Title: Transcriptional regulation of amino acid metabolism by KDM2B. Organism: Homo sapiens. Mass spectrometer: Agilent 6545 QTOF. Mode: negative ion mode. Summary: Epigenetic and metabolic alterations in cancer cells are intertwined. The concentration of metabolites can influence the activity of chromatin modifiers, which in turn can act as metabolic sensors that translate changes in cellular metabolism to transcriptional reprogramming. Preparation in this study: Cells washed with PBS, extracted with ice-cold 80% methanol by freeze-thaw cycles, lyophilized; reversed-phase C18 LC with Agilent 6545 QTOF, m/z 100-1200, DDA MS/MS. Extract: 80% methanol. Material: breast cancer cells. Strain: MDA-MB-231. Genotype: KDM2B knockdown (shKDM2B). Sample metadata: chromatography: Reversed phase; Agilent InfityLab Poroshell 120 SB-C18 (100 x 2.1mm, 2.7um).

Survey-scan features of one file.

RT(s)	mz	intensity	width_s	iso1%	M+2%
591	313.1290	3.7e4	7	-	-
593	189.0179	4.3e4	4	-	-
594	231.1233	2.5e5	4	-	-
594	213.1125	6.2e4	6	-	-
594	403.1975	3.7e4	12	28	-
594	145.0859	2.7e5	5	8	-
595	336.1926	1.7e5	5	19	-
596	267.0907	6.2e4	3	11	-
596	115.9192	3.6e4	570	-	-
596	508.1211	3.9e4	4	-	-
596	99.0073	3.8e4	3	-	-
597	265.0102	5.0e4	6	-	-
597	125.0958	7.8e4	5	-	-
598	371.0590	1.5e5	47	-	-
598	361.1504	5.3e4	6	21	-
598	257.1027	4.4e4	4	-	-
599	188.9969	3.7e4	6	-	-
599	379.1428	1.0e5	4	20	-
599	215.0919	3.5e4	10	-	-
600	825.9201	1.2e5	4	84	-
601	269.0419	5.4e4	3	-	-
602	237.0765	2.0e5	4	-	-
602	257.1391	6.3e4	5	-	-
602	245.1391	5.4e4	5	-	-
602	343.1391	5.3e4	5	-	-
603	375.0295	1.6e5	6	21	-
603	319.0020	1.4e5	117	-	-
603	209.0033	1.4e5	104	-	-
603	724.1314	1.3e5	4	46	18
603	245.0017	1.3e5	90	-	-
603	349.0131	9.0e4	234	-	-
603	334.9974	8.5e4	11	-	-
603	292.0491	8.0e4	362	-	-
603	451.0249	6.4e4	8	23	-
603	437.0075	4.3e4	77	-	-
604	434.0832	9.1e4	5	26	-
604	498.9797	4.7e4	5	23	-
604	281.0451	4.6e4	12	-	-
604	250.0568	3.5e4	67	-	-
604	411.0077	1.5e5	6	20	-
